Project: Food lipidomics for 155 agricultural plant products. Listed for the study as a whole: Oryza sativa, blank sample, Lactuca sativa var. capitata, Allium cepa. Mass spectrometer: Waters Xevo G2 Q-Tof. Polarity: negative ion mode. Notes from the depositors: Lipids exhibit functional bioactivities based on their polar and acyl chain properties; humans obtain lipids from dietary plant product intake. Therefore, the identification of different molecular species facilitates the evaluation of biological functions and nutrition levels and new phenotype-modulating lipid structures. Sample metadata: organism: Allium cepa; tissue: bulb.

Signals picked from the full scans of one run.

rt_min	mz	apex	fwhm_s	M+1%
5.90	741.6539	1.8e2	2	-
5.91	162.8384	2.6e2	3	-
5.92	697.4796	2.6e2	4	-
5.92	697.4669	2.8e2	5	-
5.92	859.6273	2.2e2	6	-
5.93	842.5856	4.8e2	3	-
5.93	665.6322	3.6e2	3	-
5.93	127.0451	2.7e2	4	-
5.93	767.4243	2.5e2	6	-
5.93	1078.6680	2.3e2	4	-
5.94	1076.7132	6.7e2	6	-
5.94	898.6900	2.7e2	5	-
5.95	876.6440	6.6e2	5	-
5.95	219.8450	4.7e2	5	-
5.95	101.9342	3.6e2	4	-
5.96	872.6274	3.3e2	7	-
5.96	922.6901	3.0e2	3	-
5.96	935.6257	2.4e2	6	-
5.97	981.7654	3.1e2	5	-
5.98	156.8969	3.5e2	3	-
5.98	887.6422	2.0e2	4	-
5.99	142.8822	6.4e2	2	-
5.99	856.6009	5.8e2	2	-
5.99	221.8424	5.8e2	3	-
5.99	121.0421	2.1e2	5	-
5.99	842.5990	5.6e2	5	-
6.00	846.6562	6.5e2	1	-
6.00	485.2864	2.7e2	11	-
6.00	691.4428	5.9e2	3	50
6.00	847.6459	3.2e2	6	-
6.00	322.7140	2.6e2	9	-
6.00	182.8363	2.2e2	3	-
6.00	670.4373	6.0e2	2	-
6.00	1063.7391	3.2e2	2	-
6.00	107.0270	2.1e2	9	-
6.00	928.5885	1.9e2	1	-
6.01	983.7229	4.7e2	8	91
6.01	858.6341	3.6e2	7	-
6.01	843.5975	3.6e2	3	-
6.02	669.4426	6.6e2	3	-
6.02	894.6325	2.9e2	7	-
6.04	966.7546	4.6e2	7	-
6.04	927.5758	2.8e2	6	-
6.06	517.4685	5.8e2	5	-
6.06	745.4703	4.2e2	6	-
6.06	1565.2370	1.9e2	3	-
6.07	872.6349	4.1e2	4	-
6.07	802.5581	2.0e2	7	-
6.08	1104.7213	4.1e2	6	-
6.08	322.7195	3.6e2	5	-
6.08	692.4262	2.2e2	6	-
6.09	722.4765	3.0e2	4	-
6.09	827.5617	2.9e2	6	-
6.09	101.9334	2.2e2	3	-
6.10	595.4554	5.5e2	3	-
6.10	671.4705	5.1e2	7	-
6.10	746.4682	4.4e2	2	-
6.10	667.6475	3.8e2	4	-
6.10	882.6686	2.5e2	5	-
6.10	144.9243	2.2e2	11	-
6.10	856.6036	3.7e2	3	55
6.10	142.8827	2.4e2	6	-
6.11	691.4391	6.6e2	5	-
6.11	219.8462	5.5e2	3	-
6.11	137.0301	2.3e2	5	-
6.11	320.7218	2.2e2	7	-
6.12	542.4679	4.5e2	5	-
6.12	750.6795	2.5e2	6	-
6.13	123.0565	2.9e2	11	-
6.14	954.7537	4.7e2	4	-
6.14	673.4739	4.3e2	2	-
6.14	1031.7799	2.8e2	5	-
6.15	844.6039	6.1e2	3	-
6.15	877.6537	5.0e2	3	-
6.15	741.6330	2.4e2	5	-
6.15	672.4720	2.2e2	5	-
6.15	102.9330	1.9e2	5	-
6.16	744.6272	4.9e2	4	-
6.16	856.5896	2.9e2	5	-
6.16	858.6150	2.2e2	7	-
6.16	746.6345	2.0e2	4	-
6.16	839.6315	1.8e2	5	-
6.17	670.4562	5.3e2	7	-
6.17	876.6627	4.8e2	9	-
6.17	955.7707	1.9e2	5	-
6.18	159.9793	2.6e2	3	-
6.18	745.6423	2.3e2	3	-
6.19	1030.7778	2.0e2	3	-
6.19	148.0551	2.0e2	7	-
6.20	257.8216	5.5e2	3	-
6.20	1004.7842	5.2e2	2	-
6.20	616.5415	5.2e2	4	-
6.20	101.9311	1.8e2	3	-
6.21	714.6131	3.3e2	3	-
6.21	869.6389	2.8e2	3	-
6.21	142.8803	3.1e2	2	-
6.22	617.5390	3.6e2	4	-
6.22	123.0544	3.3e2	1	-
6.22	856.6071	4.3e2	6	-
6.22	978.7482	2.5e2	3	-
